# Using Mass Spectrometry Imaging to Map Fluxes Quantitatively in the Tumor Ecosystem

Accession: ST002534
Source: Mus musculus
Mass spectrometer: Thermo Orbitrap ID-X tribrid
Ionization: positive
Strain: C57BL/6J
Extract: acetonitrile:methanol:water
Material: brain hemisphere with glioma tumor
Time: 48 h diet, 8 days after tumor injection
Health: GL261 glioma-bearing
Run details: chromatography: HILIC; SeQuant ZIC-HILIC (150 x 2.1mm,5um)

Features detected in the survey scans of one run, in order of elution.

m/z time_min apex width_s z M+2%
235.120 2.23 6.5e3 14 - -
234.116 2.23 6.4e3 11 - -
88.076 2.23 6.1e3 20 - -
532.384 2.23 6.0e3 23 - -
160.097 2.23 5.2e3 7 - -
238.107 2.23 5.1e3 15 - -
162.076 2.23 5.0e3 16 - -
120.065 2.23 4.7e3 9 - -
106.048 2.23 4.5e3 25 - -
236.123 2.23 3.8e3 7 - -
114.055 2.25 5.8e4 7 1 17
132.066 2.25 2.2e4 9 - -
188.070 2.25 7.0e3 22 - -
219.080 2.25 6.8e3 26 - -
246.145 2.25 6.1e3 22 - -
400.306 2.25 4.9e3 14 - -
217.107 2.25 4.0e3 17 - -
125.060 2.25 4.0e3 20 - -
188.037 2.25 4.0e3 13 - -
274.165 2.25 4.0e3 15 - -
775.546 2.25 3.9e3 23 - -
163.075 2.25 3.9e3 28 - -
680.479 2.25 3.0e3 27 - -
796.584 2.25 2.9e3 7 - -
112.051 2.29 1.6e4 14 - -
123.100 2.29 1.3e4 22 - -
90.091 2.29 1.0e4 22 - -
739.176 2.29 8.7e3 29 - -
219.142 2.29 8.2e3 16 - -
154.061 2.29 7.3e3 7 - -
728.559 2.29 5.6e3 33 - -
185.117 2.29 5.4e3 13 - -
222.149 2.29 5.3e3 25 - -
403.232 2.29 4.9e3 29 - -
424.363 2.29 4.6e3 31 - -
134.072 2.29 3.8e3 7 - -
380.337 2.29 3.7e3 9 - -
113.071 2.29 3.7e3 31 - -
744.554 2.29 3.7e3 14 - -
269.124 2.29 3.5e3 15 - -
146.027 2.29 3.4e3 11 - -
547.916 2.29 3.3e3 13 - -
383.217 2.29 3.2e3 13 - -
242.096 2.29 3.0e3 13 - -
105.045 2.32 5.9e4 83 - -
171.113 2.32 5.6e4 49 - -
212.092 2.32 4.9e4 20 - -
104.071 2.32 4.6e4 49 1 -
318.279 2.32 4.4e4 35 1 -
102.128 2.32 4.0e4 47 - -
190.107 2.32 1.4e4 11 - -
116.143 2.32 1.3e4 38 - -
121.086 2.32 1.2e4 7 - -
93.045 2.32 1.2e4 11 - -
199.180 2.32 9.7e3 17 - -
326.196 2.32 7.6e3 17 - -
255.145 2.32 7.2e3 18 - -
132.102 2.32 6.5e3 39 - -
576.410 2.32 6.0e3 25 - -
571.431 2.32 5.8e3 35 - -
111.055 2.32 5.8e3 9 - -
80.037 2.32 5.8e3 9 - -
474.126 2.32 5.0e3 17 - -
614.182 2.32 5.0e3 13 - -
261.063 2.32 4.9e3 13 - -
168.065 2.32 4.2e3 9 - -
278.116 2.32 3.5e3 15 - -
468.390 2.32 3.1e3 24 - -
450.363 2.32 3.0e3 29 - -
141.064 2.35 3.0e4 11 - -
151.061 2.35 1.6e4 13 - -
132.056 2.35 1.4e4 35 - -
375.155 2.35 1.0e4 17 - -
240.102 2.35 9.4e3 17 - -
110.071 2.35 5.6e3 27 - -
170.092 2.35 5.1e3 26 - -
152.057 2.35 5.0e3 27 - -
316.256 2.35 4.6e3 27 - -
198.087 2.35 4.5e3 13 - -
572.435 2.35 3.6e3 18 - -
137.096 2.35 3.5e3 15 - -
391.960 2.35 3.1e3 8 - -
203.055 2.38 3.5e3 10 - -
232.150 2.41 7.2e4 24 1 -
128.071 2.41 4.9e3 11 - -
93.034 2.41 3.9e3 11 - -
95.060 2.44 4.8e4 19 - -
244.154 2.44 2.8e4 19 1 -
142.069 2.44 2.4e4 15 - -
469.938 2.44 9.1e3 15 - -
373.950 2.44 6.0e3 10 - -
118.123 2.44 5.9e3 9 - -
180.088 2.44 4.9e3 10 - -
121.101 2.44 3.8e3 15 - -
127.073 2.47 2.6e4 46 - -
377.145 2.47 1.4e4 28 - -
227.103 2.47 6.0e3 11 - -
179.118 2.47 3.7e3 9 - -
192.138 2.47 3.5e3 19 - -
233.154 2.51 2.8e4 18 1 -
